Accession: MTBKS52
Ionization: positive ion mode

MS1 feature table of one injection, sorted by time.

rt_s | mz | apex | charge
991 | 689.677 | 2.2e1 | -
991 | 383.280 | 1.9e1 | -
991 | 740.700 | 1.7e1 | -
991 | 519.461 | 1.6e1 | -
991 | 136.023 | 1.5e1 | -
991 | 185.113 | 1.4e1 | -
991 | 690.680 | 4.4e1 | -
991 | 574.522 | 3.4e1 | -
991 | 677.671 | 2.9e1 | -
991 | 555.561 | 2.8e1 | -
992 | 524.508 | 4.6e1 | -
992 | 614.549 | 2.8e1 | -
992 | 726.672 | 2.5e1 | -
992 | 523.492 | 2.3e1 | -
992 | 173.076 | 1.0e1 | -
992 | 602.562 | 5.5e1 | -
992 | 660.634 | 5.0e1 | -
992 | 678.687 | 4.2e1 | -
992 | 615.551 | 3.6e1 | -
992 | 631.585 | 3.4e1 | -
992 | 556.568 | 2.8e1 | -
992 | 547.490 | 2.2e1 | -
992 | 598.619 | 1.9e1 | -
992 | 528.546 | 1.7e1 | -
993 | 273.168 | 4.7e1 | -
993 | 540.541 | 4.1e1 | -
993 | 589.535 | 3.6e1 | -
993 | 229.140 | 3.6e1 | -
993 | 686.648 | 3.3e1 | -
993 | 508.493 | 3.1e1 | -
993 | 597.601 | 2.9e1 | -
993 | 519.466 | 2.4e1 | -
993 | 226.950 | 4.9e1 | -
993 | 607.598 | 4.7e1 | -
993 | 588.550 | 3.8e1 | -
993 | 129.987 | 3.4e1 | -
993 | 567.572 | 3.3e1 | -
993 | 102.131 | 2.3e1 | -
993 | 559.367 | 1.4e1 | -
994 | 605.574 | 3.9e1 | -
994 | 628.584 | 3.5e1 | -
994 | 625.644 | 2.7e1 | -
994 | 532.483 | 2.4e1 | -
994 | 182.186 | 2.2e1 | -
994 | 419.315 | 1.9e1 | -
994 | 259.151 | 1.4e1 | -
994 | 727.680 | 1.2e1 | -
994 | 534.502 | 3.5e1 | -
994 | 575.529 | 3.5e1 | -
994 | 637.644 | 3.3e1 | -
994 | 639.656 | 2.8e1 | -
994 | 629.571 | 2.7e1 | -
994 | 401.939 | 2.4e1 | -
994 | 393.298 | 1.7e1 | -
994 | 443.335 | 1.6e1 | -
995 | 512.509 | 3.7e1 | -
995 | 603.565 | 3.3e1 | -
995 | 656.621 | 3.2e1 | -
995 | 146.980 | 3.2e1 | -
995 | 657.607 | 2.7e1 | -
995 | 561.511 | 2.7e1 | -
995 | 610.175 | 2.1e1 | -
995 | 480.444 | 1.8e1 | -
995 | 482.459 | 1.7e1 | -
995 | 171.151 | 1.6e1 | -
995 | 509.483 | 1.4e1 | -
995 | 479.316 | 1.3e1 | -
995 | 197.974 | 1.2e1 | -
995 | 624.627 | 4.8e1 | -
995 | 630.595 | 4.4e1 | -
995 | 692.701 | 3.7e1 | -
995 | 704.702 | 3.4e1 | -
995 | 621.429 | 3.4e1 | -
995 | 546.500 | 3.1e1 | -
995 | 539.525 | 2.7e1 | -
995 | 696.656 | 2.5e1 | -
995 | 684.624 | 2.4e1 | -
995 | 682.622 | 2.4e1 | -
996 | 638.648 | 5.3e1 | -
996 | 553.538 | 3.5e1 | -
996 | 215.125 | 3.4e1 | -
996 | 565.539 | 3.3e1 | -
996 | 716.693 | 2.6e1 | -
996 | 612.635 | 2.6e1 | -
996 | 698.649 | 2.1e1 | -
996 | 532.486 | 2.1e1 | -
996 | 553.549 | 3.0e1 | -
996 | 537.515 | 2.9e1 | -
996 | 654.591 | 2.8e1 | -
996 | 663.651 | 2.8e1 | -
996 | 520.489 | 2.5e1 | -
996 | 712.671 | 2.3e1 | -
996 | 399.312 | 1.3e1 | -
997 | 647.618 | 3.8e1 | -
997 | 706.696 | 3.7e1 | -
997 | 522.493 | 3.5e1 | -
997 | 549.520 | 2.9e1 | -
997 | 542.563 | 2.9e1 | -
997 | 643.585 | 2.8e1 | -
997 | 625.631 | 2.6e1 | -
997 | 498.503 | 2.2e1 | -
997 | 506.465 | 2.0e1 | -
997 | 469.913 | 1.7e1 | -
997 | 173.080 | 1.2e1 | -
998 | 702.664 | 3.5e1 | -
998 | 569.574 | 2.7e1 | -
998 | 720.728 | 2.0e1 | -
998 | 186.147 | 1.4e1 | -
998 | 102.092 | 1.2e1 | -
998 | 550.528 | 5.3e1 | -
998 | 355.283 | 1.3e1 | -
999 | 563.523 | 3.4e1 | -
999 | 507.455 | 2.4e1 | -
999 | 613.540 | 2.0e1 | -
999 | 504.439 | 1.7e1 | -
999 | 304.971 | 2.4e1 | -
999 | 487.365 | 1.4e1 | -
999 | 545.483 | 1.3e1 | -
999 | 112.087 | 1.1e1 | -
999 | 140.998 | 1.0e1 | -
1000 | 554.553 | 4.7e1 | -
1000 | 588.538 | 4.0e1 | -
1000 | 273.163 | 3.8e1 | -
1000 | 623.625 | 3.6e1 | -
1000 | 659.621 | 3.4e1 | -
1000 | 583.594 | 2.7e1 | -
1000 | 558.506 | 1.9e1 | -
1000 | 678.672 | 4.7e1 | -
1000 | 624.642 | 3.7e1 | -
1000 | 167.035 | 3.6e1 | -
1000 | 469.926 | 2.3e1 | -
1000 | 170.095 | 1.5e1 | -
1000 | 530.458 | 1.4e1 | -
1001 | 783.566 | 5.3e1 | 1
1001 | 672.637 | 3.3e1 | -
1001 | 686.661 | 3.2e1 | -
1001 | 661.641 | 3.0e1 | -
1001 | 512.517 | 2.6e1 | -
1001 | 259.154 | 1.6e1 | -
1001 | 519.468 | 1.4e1 | -
1001 | 517.455 | 1.0e1 | -
1001 | 664.664 | 5.4e1 | -
1001 | 666.683 | 4.7e1 | -
1001 | 647.628 | 3.2e1 | -
1001 | 362.928 | 1.8e1 | -
1001 | 484.470 | 1.5e1 | -
1002 | 158.965 | 4.7e1 | -
1002 | 603.563 | 2.8e1 | -
1002 | 560.516 | 2.8e1 | -
1002 | 728.692 | 2.2e1 | -
1002 | 625.519 | 1.8e1 | -
1002 | 701.674 | 1.6e1 | -
1002 | 500.503 | 1.5e1 | -
1002 | 498.884 | 1.5e1 | -
1002 | 124.089 | 1.0e1 | -
1002 | 549.513 | 2.9e1 | -
1002 | 575.514 | 2.7e1 | -
1002 | 643.596 | 2.4e1 | -
1002 | 535.496 | 2.3e1 | -
1002 | 511.503 | 2.0e1 | -
1002 | 668.609 | 1.9e1 | -
1002 | 487.358 | 1.7e1 | -
1002 | 732.728 | 1.7e1 | -
1003 | 554.566 | 4.8e1 | -
1003 | 538.522 | 4.5e1 | -
1003 | 556.560 | 2.7e1 | -
1003 | 430.905 | 2.4e1 | -
1003 | 679.579 | 2.2e1 | -
1003 | 653.675 | 2.1e1 | -
1003 | 468.439 | 1.9e1 | -
1003 | 613.520 | 1.7e1 | -
1003 | 513.512 | 1.4e1 | -
1003 | 493.447 | 1.1e1 | -
1003 | 576.544 | 5.6e1 | -
1003 | 635.615 | 4.0e1 | -
1003 | 661.623 | 2.9e1 | -
1003 | 561.509 | 2.7e1 | -
1003 | 170.099 | 1.6e1 | -
1003 | 726.673 | 1.3e1 | -
1004 | 593.566 | 4.6e1 | -
1004 | 427.289 | 3.5e1 | -
1004 | 631.591 | 3.4e1 | -
1004 | 229.142 | 3.1e1 | -
1004 | 677.673 | 2.4e1 | -
1004 | 559.496 | 2.4e1 | -
1004 | 569.587 | 2.1e1 | -
1004 | 498.492 | 2.0e1 | -
1004 | 103.958 | 2.0e1 | -
1004 | 541.557 | 1.8e1 | -
1004 | 630.590 | 4.9e1 | -
1004 | 610.612 | 4.5e1 | -
1004 | 658.617 | 4.3e1 | -
1004 | 744.744 | 1.7e1 | -
1005 | 609.604 | 5.4e1 | -
1005 | 611.621 | 2.9e1 | -
1005 | 102.125 | 2.2e1 | -
1005 | 487.371 | 1.9e1 | -
1005 | 687.623 | 1.7e1 | -
1005 | 559.375 | 1.5e1 | -
1005 | 343.985 | 1.0e1 | -
1005 | 536.512 | 4.5e1 | -
1005 | 628.571 | 3.3e1 | -
1005 | 570.589 | 2.6e1 | -
1005 | 521.473 | 1.9e1 | -
1005 | 752.705 | 1.3e1 | -
1005 | 610.162 | 1.0e1 | -
1006 | 633.601 | 4.4e1 | -
1006 | 588.543 | 4.2e1 | -
1006 | 672.630 | 3.7e1 | -
1006 | 539.534 | 3.0e1 | -
1006 | 696.656 | 2.9e1 | -
1006 | 639.552 | 2.6e1 | -
1006 | 415.276 | 2.3e1 | -
1006 | 158.962 | 3.8e1 | -
1006 | 718.697 | 3.3e1 | -
1006 | 587.520 | 2.8e1 | -
1006 | 525.513 | 2.2e1 | -
1006 | 103.954 | 2.0e1 | -
1006 | 762.778 | 1.1e1 | -
1007 | 656.606 | 3.2e1 | -
1007 | 508.479 | 3.0e1 | -
1007 | 615.559 | 2.8e1 | -
1007 | 683.605 | 2.0e1 | -
1007 | 443.331 | 1.7e1 | -
1007 | 519.138 | 1.6e1 | -
1007 | 581.576 | 4.4e1 | -
1007 | 631.601 | 3.6e1 | -
1007 | 326.876 | 1.7e1 | -
1007 | 740.704 | 1.6e1 | -
1007 | 555.572 | 1.6e1 | -
1007 | 564.182 | 1.5e1 | -
1007 | 341.266 | 1.0e1 | -
1008 | 624.634 | 5.4e1 | -
1008 | 534.494 | 4.0e1 | -
1008 | 716.693 | 2.8e1 | -
1008 | 537.504 | 2.5e1 | -
1008 | 217.103 | 2.3e1 | -
1008 | 724.658 | 1.4e1 | -
1008 | 605.901 | 1.1e1 | -
1008 | 171.149 | 1.1e1 | -
1008 | 554.558 | 5.5e1 | -
1008 | 540.542 | 5.1e1 | 1
1008 | 577.544 | 3.9e1 | -
1008 | 392.285 | 2.6e1 | -
1008 | 533.482 | 2.3e1 | -
1008 | 514.528 | 1.9e1 | -
1009 | 666.682 | 4.7e1 | -
1009 | 674.666 | 3.8e1 | -
1009 | 600.542 | 3.3e1 | -
1009 | 550.184 | 2.3e1 | -
1009 | 821.535 | 2.1e1 | -
1009 | 560.511 | 2.7e1 | -
1009 | 406.320 | 1.6e1 | -
1010 | 595.600 | 5.1e1 | -
1010 | 593.574 | 5.0e1 | -
1010 | 664.670 | 4.9e1 | -
1010 | 548.508 | 4.4e1 | -
1010 | 546.510 | 2.8e1 | -
1010 | 626.561 | 2.6e1 | -
1010 | 631.590 | 3.3e1 | -
1010 | 546.490 | 2.9e1 | -
1010 | 629.565 | 2.8e1 | -
1010 | 706.691 | 2.4e1 | -
1010 | 471.332 | 2.2e1 | -
1010 | 523.506 | 1.7e1 | -
1010 | 484.495 | 1.7e1 | -
1010 | 480.447 | 1.4e1 | -
1010 | 304.300 | 1.0e1 | -
1011 | 630.592 | 5.0e1 | -
1011 | 441.306 | 4.3e1 | -
1011 | 521.468 | 1.7e1 | -
1011 | 667.574 | 1.6e1 | -
1011 | 690.688 | 4.0e1 | -
1011 | 702.668 | 3.5e1 | -
1011 | 512.510 | 3.2e1 | -
1011 | 657.596 | 3.0e1 | -
1011 | 537.511 | 2.9e1 | -
1011 | 659.631 | 2.6e1 | -
1011 | 532.482 | 2.3e1 | -
1011 | 531.476 | 2.1e1 | -
1011 | 397.283 | 1.6e1 | -
1011 | 486.506 | 1.2e1 | -
1011 | 157.083 | 1.2e1 | -
1012 | 680.696 | 4.3e1 | -
1012 | 526.527 | 3.6e1 | -
1012 | 716.707 | 2.9e1 | -
1012 | 430.915 | 2.8e1 | -
1012 | 684.649 | 2.4e1 | -
1012 | 710.668 | 1.9e1 | -
1012 | 575.415 | 1.5e1 | -
1012 | 552.550 | 5.5e1 | -
1012 | 510.496 | 3.7e1 | -
1012 | 617.572 | 3.7e1 | -
1012 | 551.525 | 3.5e1 | -
1012 | 560.508 | 3.1e1 | -
1012 | 304.973 | 2.9e1 | -
1012 | 706.710 | 2.9e1 | -
1012 | 661.635 | 2.7e1 | -
1012 | 494.466 | 2.3e1 | -
1012 | 217.107 | 1.7e1 | -
1012 | 742.710 | 1.6e1 | -
1012 | 405.296 | 1.4e1 | -
1013 | 649.640 | 4.2e1 | -
1013 | 692.682 | 4.1e1 | -
1013 | 215.125 | 3.4e1 | -
1013 | 654.624 | 3.3e1 | -
1013 | 611.630 | 3.3e1 | -
1013 | 663.667 | 3.0e1 | -
1013 | 647.614 | 3.0e1 | -
1013 | 575.530 | 2.9e1 | -
1013 | 718.718 | 2.7e1 | -
1013 | 639.543 | 2.4e1 | -
1013 | 525.525 | 2.3e1 | -
1013 | 579.558 | 4.6e1 | -
1013 | 635.629 | 4.1e1 | -
1013 | 565.542 | 3.9e1 | -
1013 | 599.525 | 3.0e1 | -
1013 | 629.577 | 2.7e1 | -
1013 | 714.673 | 2.6e1 | -
1013 | 626.658 | 2.1e1 | -
1013 | 487.366 | 1.9e1 | -
1014 | 602.559 | 5.3e1 | -
1014 | 704.694 | 4.5e1 | -
1014 | 534.503 | 3.4e1 | -
1014 | 584.607 | 3.3e1 | -
1014 | 573.512 | 2.6e1 | -
1014 | 732.731 | 2.0e1 | -
1014 | 197.976 | 1.7e1 | -
1014 | 554.564 | 5.2e1 | -
1014 | 638.643 | 5.0e1 | -
1014 | 574.530 | 4.8e1 | -
1014 | 621.598 | 4.6e1 | -
1014 | 642.595 | 4.5e1 | -
1014 | 524.507 | 4.4e1 | -
1014 | 581.575 | 4.2e1 | -
1014 | 614.559 | 3.8e1 | -
1014 | 508.481 | 3.6e1 | -
1014 | 537.505 | 2.5e1 | -
1014 | 520.482 | 2.3e1 | -
1014 | 485.344 | 2.1e1 | -
1014 | 478.439 | 1.5e1 | -
1014 | 682.742 | 1.5e1 | -
1015 | 678.685 | 4.7e1 | -
1015 | 617.567 | 4.2e1 | -
1015 | 548.519 | 4.1e1 | -
1015 | 700.677 | 3.3e1 | -
1015 | 589.536 | 3.1e1 | -
1015 | 102.124 | 2.3e1 | -
1015 | 571.483 | 2.2e1 | -
1015 | 658.621 | 5.2e1 | -
1015 | 628.565 | 4.5e1 | -
1015 | 672.641 | 4.4e1 | -
1015 | 536.521 | 4.2e1 | -
1015 | 484.484 | 2.2e1 | -
1015 | 124.087 | 1.5e1 | -
1015 | 740.687 | 1.4e1 | -
1016 | 607.586 | 5.0e1 | -
1016 | 601.553 | 2.8e1 | -
1016 | 549.512 | 2.5e1 | -
1016 | 555.567 | 2.4e1 | -
1016 | 709.697 | 2.2e1 | -
1016 | 657.607 | 2.1e1 | -
1016 | 584.485 | 2.0e1 | -
1016 | 504.450 | 1.5e1 | -
1016 | 679.568 | 1.4e1 | -
1016 | 630.583 | 5.6e1 | -
1016 | 674.640 | 4.8e1 | -
1016 | 600.547 | 3.6e1 | -
1016 | 512.515 | 2.8e1 | -
1016 | 693.704 | 2.0e1 | -
1016 | 511.505 | 1.5e1 | -
1017 | 664.664 | 5.5e1 | -
1017 | 642.579 | 3.8e1 | -
1017 | 659.622 | 3.4e1 | -
1017 | 629.574 | 3.2e1 | -
1017 | 587.520 | 2.7e1 | -
1017 | 542.554 | 2.0e1 | -
1017 | 734.773 | 1.9e1 | -
1017 | 579.556 | 5.6e1 | -
1017 | 660.640 | 5.6e1 | -
1017 | 144.986 | 4.4e1 | -
1017 | 621.617 | 3.7e1 | -
1017 | 414.265 | 3.5e1 | -
1017 | 643.594 | 2.9e1 | -
1017 | 217.106 | 2.1e1 | -
1017 | 715.697 | 1.9e1 | -
1018 | 678.671 | 4.5e1 | -
1018 | 581.585 | 3.8e1 | -
1018 | 649.650 | 3.8e1 | -
1018 | 597.605 | 2.7e1 | -
1018 | 509.476 | 1.8e1 | -
1018 | 687.669 | 1.7e1 | -
1018 | 611.510 | 1.1e1 | -
1019 | 273.169 | 5.1e1 | -
1019 | 146.980 | 2.8e1 | -
1019 | 584.512 | 1.7e1 | -
1019 | 186.150 | 1.6e1 | -
1019 | 637.825 | 1.1e1 | -
1019 | 637.646 | 3.7e1 | -
1019 | 284.182 | 3.6e1 | -
